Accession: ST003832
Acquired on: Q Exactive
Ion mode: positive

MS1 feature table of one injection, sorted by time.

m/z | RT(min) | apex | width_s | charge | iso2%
495.055 | 7.14 | 1.2e5 | 22 | - | -
461.358 | 7.14 | 1.1e5 | 31 | - | -
228.086 | 7.14 | 1.0e5 | 18 | - | -
171.076 | 7.14 | 9.8e4 | 27 | - | -
495.115 | 7.14 | 9.0e4 | 15 | - | -
437.121 | 7.14 | 8.9e4 | 13 | - | -
500.066 | 7.14 | 8.7e4 | 15 | - | -
532.171 | 7.14 | 8.5e4 | 19 | - | -
159.186 | 7.14 | 7.1e4 | 47 | - | -
289.103 | 7.14 | 6.8e4 | 41 | - | -
310.164 | 7.14 | 6.7e4 | 9 | - | -
520.096 | 7.14 | 6.7e4 | 9 | - | -
641.220 | 7.14 | 6.6e4 | 10 | - | -
233.046 | 7.14 | 5.6e4 | 16 | - | -
174.124 | 7.14 | 4.7e4 | 12 | - | -
309.040 | 7.14 | 4.1e4 | 18 | - | -
594.145 | 7.17 | 4.7e5 | 13 | 1 | -
461.070 | 7.17 | 4.6e5 | 21 | 1 | -
693.239 | 7.17 | 3.7e5 | 7 | 1 | -
130.050 | 7.17 | 3.0e5 | 16 | - | -
304.150 | 7.17 | 2.9e5 | 12 | 1 | -
686.228 | 7.17 | 2.6e5 | 12 | - | -
283.132 | 7.17 | 2.4e5 | 22 | - | -
571.164 | 7.17 | 2.3e5 | 18 | - | -
497.142 | 7.17 | 1.9e5 | 13 | 1 | -
500.144 | 7.17 | 1.8e5 | 12 | - | -
578.176 | 7.17 | 1.7e5 | 12 | - | -
515.153 | 7.17 | 1.6e5 | 15 | - | -
373.171 | 7.17 | 1.6e5 | 10 | - | -
231.134 | 7.17 | 1.4e5 | 9 | - | -
439.108 | 7.17 | 1.4e5 | 13 | - | -
460.074 | 7.17 | 1.2e5 | 18 | - | -
593.147 | 7.17 | 1.2e5 | 13 | - | -
122.089 | 7.17 | 1.1e5 | 16 | - | -
524.142 | 7.17 | 1.0e5 | 19 | - | -
507.150 | 7.17 | 1.0e5 | 19 | - | -
398.098 | 7.17 | 9.5e4 | 19 | - | -
600.159 | 7.17 | 8.9e4 | 10 | - | -
221.017 | 7.17 | 8.8e4 | 18 | - | -
535.145 | 7.17 | 8.5e4 | 9 | - | -
570.183 | 7.17 | 8.0e4 | 10 | - | -
610.117 | 7.17 | 7.9e4 | 12 | - | -
184.072 | 7.17 | 7.8e4 | 10 | - | -
315.118 | 7.17 | 7.8e4 | 15 | - | -
608.198 | 7.17 | 7.3e4 | 10 | - | -
430.158 | 7.17 | 7.0e4 | 13 | - | -
468.152 | 7.17 | 6.7e4 | 13 | - | -
238.128 | 7.17 | 6.6e4 | 10 | - | -
498.163 | 7.17 | 6.5e4 | 9 | - | -
478.098 | 7.17 | 6.5e4 | 12 | - | -
177.160 | 7.17 | 6.4e4 | 22 | - | -
291.070 | 7.17 | 5.6e4 | 19 | - | -
207.078 | 7.17 | 5.2e4 | 6 | - | -
124.089 | 7.17 | 4.8e4 | 12 | - | -
517.098 | 7.17 | 4.0e4 | 9 | - | -
83.060 | 7.19 | 4.5e5 | 15 | - | -
553.154 | 7.19 | 3.7e5 | 13 | - | -
327.158 | 7.19 | 3.2e5 | 24 | - | -
536.142 | 7.19 | 3.1e5 | 12 | - | -
560.165 | 7.19 | 2.9e5 | 13 | 1 | -
168.069 | 7.19 | 2.9e5 | 103 | - | -
157.097 | 7.19 | 2.4e5 | 39 | - | -
344.145 | 7.19 | 1.7e5 | 12 | - | -
465.152 | 7.19 | 1.5e5 | 10 | - | -
261.071 | 7.19 | 1.4e5 | 96 | - | -
691.219 | 7.19 | 1.1e5 | 9 | - | -
193.083 | 7.19 | 9.9e4 | 10 | - | -
521.095 | 7.19 | 7.9e4 | 13 | - | -
229.082 | 7.19 | 7.5e4 | 19 | - | -
630.215 | 7.19 | 7.5e4 | 7 | - | -
494.150 | 7.19 | 7.1e4 | 13 | - | -
346.054 | 7.19 | 6.7e4 | 9 | - | -
155.045 | 7.19 | 5.9e4 | 18 | - | -
559.169 | 7.19 | 5.8e4 | 6 | - | -
481.114 | 7.19 | 5.7e4 | 19 | - | -
552.173 | 7.19 | 5.4e4 | 7 | - | -
521.144 | 7.19 | 5.3e4 | 10 | - | -
163.111 | 7.19 | 5.1e4 | 10 | - | -
122.048 | 7.19 | 5.0e4 | 12 | - | -
246.108 | 7.19 | 4.9e4 | 6 | - | -
639.204 | 7.19 | 4.9e4 | 6 | - | -
655.200 | 7.22 | 2.7e5 | 13 | 1 | -
201.039 | 7.22 | 2.1e5 | 25 | - | -
510.161 | 7.22 | 1.8e5 | 15 | - | -
440.139 | 7.22 | 1.3e5 | 15 | - | -
426.105 | 7.22 | 1.3e5 | 16 | - | -
562.119 | 7.22 | 1.0e5 | 16 | - | -
492.151 | 7.22 | 9.4e4 | 16 | - | -
292.102 | 7.22 | 7.0e4 | 21 | - | -
661.213 | 7.22 | 7.0e4 | 9 | - | -
242.158 | 7.22 | 6.6e4 | 30 | - | -
675.226 | 7.22 | 6.1e4 | 9 | - | -
93.021 | 7.22 | 5.9e4 | 77 | - | -
464.129 | 7.22 | 4.5e4 | 10 | - | -
116.104 | 7.24 | 3.8e5 | 18 | - | -
405.113 | 7.24 | 3.6e5 | 13 | 1 | -
413.120 | 7.24 | 2.9e5 | 18 | 1 | -
360.072 | 7.24 | 1.4e5 | 21 | - | -
476.131 | 7.24 | 1.4e5 | 16 | - | -
258.108 | 7.24 | 1.2e5 | 12 | - | -
172.060 | 7.24 | 1.0e5 | 13 | - | -
617.220 | 7.24 | 9.6e4 | 10 | - | -
310.176 | 7.24 | 9.2e4 | 15 | - | -
421.145 | 7.24 | 9.0e4 | 9 | - | -
538.121 | 7.24 | 7.1e4 | 15 | - | -
477.103 | 7.24 | 6.3e4 | 33 | - | -
695.252 | 7.24 | 5.4e4 | 12 | - | -
207.063 | 7.27 | 3.7e5 | 15 | - | -
493.149 | 7.27 | 3.3e5 | 12 | - | -
187.108 | 7.27 | 2.8e5 | 16 | - | -
191.102 | 7.27 | 2.3e5 | 12 | - | -
271.092 | 7.27 | 1.9e5 | 16 | - | -
437.108 | 7.27 | 1.7e5 | 15 | - | -
194.048 | 7.27 | 1.2e5 | 28 | - | -
370.114 | 7.27 | 1.1e5 | 18 | - | -
417.079 | 7.27 | 1.0e5 | 22 | - | -
517.172 | 7.27 | 9.9e4 | 18 | - | -
491.152 | 7.27 | 9.9e4 | 13 | - | -
434.129 | 7.27 | 9.0e4 | 13 | - | -
562.181 | 7.27 | 8.1e4 | 19 | - | -
420.094 | 7.27 | 6.8e4 | 13 | - | -
422.109 | 7.27 | 6.6e4 | 18 | - | -
384.094 | 7.27 | 6.5e4 | 15 | - | -
333.129 | 7.27 | 6.2e4 | 12 | - | -
376.134 | 7.27 | 5.4e4 | 18 | - | -
127.050 | 7.29 | 4.6e5 | 12 | - | -
540.137 | 7.29 | 4.6e5 | 16 | 1 | -
418.076 | 7.29 | 3.4e5 | 24 | 1 | -
378.083 | 7.29 | 3.0e5 | 24 | - | -
190.107 | 7.29 | 2.8e5 | 34 | - | -
468.137 | 7.29 | 2.3e5 | 12 | - | -
293.097 | 7.29 | 2.3e5 | 6 | - | -
522.126 | 7.29 | 2.2e5 | 21 | 1 | -
157.061 | 7.29 | 2.1e5 | 13 | - | -
165.087 | 7.29 | 1.8e5 | 6 | - | -
205.082 | 7.29 | 1.7e5 | 13 | - | -
315.034 | 7.29 | 1.6e5 | 10 | - | -
512.142 | 7.29 | 1.3e5 | 13 | - | -
539.155 | 7.29 | 1.1e5 | 21 | - | -
484.147 | 7.29 | 1.1e5 | 13 | - | -
556.167 | 7.29 | 1.1e5 | 12 | - | -
116.085 | 7.29 | 1.0e5 | 18 | - | -
576.157 | 7.29 | 9.4e4 | 25 | - | -
377.087 | 7.29 | 9.2e4 | 18 | - | -
466.118 | 7.29 | 9.2e4 | 13 | - | -
395.110 | 7.29 | 9.1e4 | 28 | - | -
332.078 | 7.29 | 8.5e4 | 15 | - | -
477.151 | 7.29 | 8.2e4 | 6 | - | -
470.153 | 7.29 | 7.8e4 | 15 | - | -
171.029 | 7.29 | 7.6e4 | 13 | - | -
184.061 | 7.29 | 5.9e4 | 40 | - | -
163.059 | 7.29 | 5.8e4 | 12 | - | -
294.081 | 7.29 | 5.8e4 | 9 | - | -
244.093 | 7.29 | 5.6e4 | 16 | - | -
414.104 | 7.32 | 3.5e5 | 30 | 1 | -
392.118 | 7.32 | 2.6e5 | 15 | - | -
290.110 | 7.32 | 1.7e5 | 16 | - | -
306.081 | 7.32 | 1.2e5 | 15 | - | -
542.154 | 7.32 | 9.7e4 | 19 | - | -
413.108 | 7.32 | 9.0e4 | 30 | - | -
412.089 | 7.32 | 7.7e4 | 24 | - | -
412.124 | 7.32 | 7.6e4 | 30 | - | -
546.151 | 7.32 | 7.2e4 | 15 | - | -
419.060 | 7.32 | 6.8e4 | 28 | - | -
548.167 | 7.32 | 6.1e4 | 31 | - | -
270.073 | 7.34 | 2.1e5 | 13 | - | -
217.118 | 7.34 | 1.8e5 | 27 | - | -
544.132 | 7.34 | 1.8e5 | 25 | 1 | -
189.123 | 7.34 | 1.8e5 | 12 | - | -
369.042 | 7.34 | 1.2e5 | 15 | - | -
354.202 | 7.34 | 6.5e4 | 55 | - | -
510.126 | 7.34 | 5.5e4 | 13 | - | -
159.077 | 7.34 | 5.5e4 | 13 | - | -
193.144 | 7.34 | 5.2e4 | 15 | - | -
538.162 | 7.37 | 1.9e5 | 13 | - | -
155.010 | 7.37 | 1.6e5 | 13 | - | -
528.136 | 7.37 | 1.6e5 | 16 | - | -
189.039 | 7.37 | 1.5e5 | 33 | - | -
236.057 | 7.37 | 7.3e4 | 18 | - | -
679.093 | 7.37 | 7.1e4 | 21 | - | -
526.121 | 7.37 | 6.9e4 | 25 | - | -
95.060 | 7.37 | 4.9e4 | 15 | - | -
442.067 | 7.37 | 4.4e4 | 6 | - | -
176.092 | 7.39 | 2.1e5 | 16 | - | -
620.162 | 7.39 | 2.0e5 | 13 | 1 | -
638.174 | 7.39 | 2.0e5 | 13 | 1 | -
366.149 | 7.39 | 1.1e5 | 9 | - | -
356.121 | 7.39 | 9.7e4 | 9 | - | -
560.141 | 7.39 | 8.6e4 | 10 | - | -
274.055 | 7.39 | 6.6e4 | 24 | - | -
628.130 | 7.39 | 5.8e4 | 7 | - | -
150.076 | 7.39 | 4.6e4 | 27 | - | -
462.032 | 7.39 | 4.2e4 | 16 | - | -
228.232 | 7.39 | 4.2e4 | 48 | - | -
157.013 | 7.39 | 4.1e4 | 31 | - | -
147.044 | 7.42 | 4.3e5 | 7 | - | -
648.200 | 7.42 | 2.1e5 | 12 | - | -
463.029 | 7.42 | 1.6e5 | 42 | - | -
587.196 | 7.42 | 1.5e5 | 12 | - | -
615.173 | 7.42 | 1.5e5 | 13 | - | -
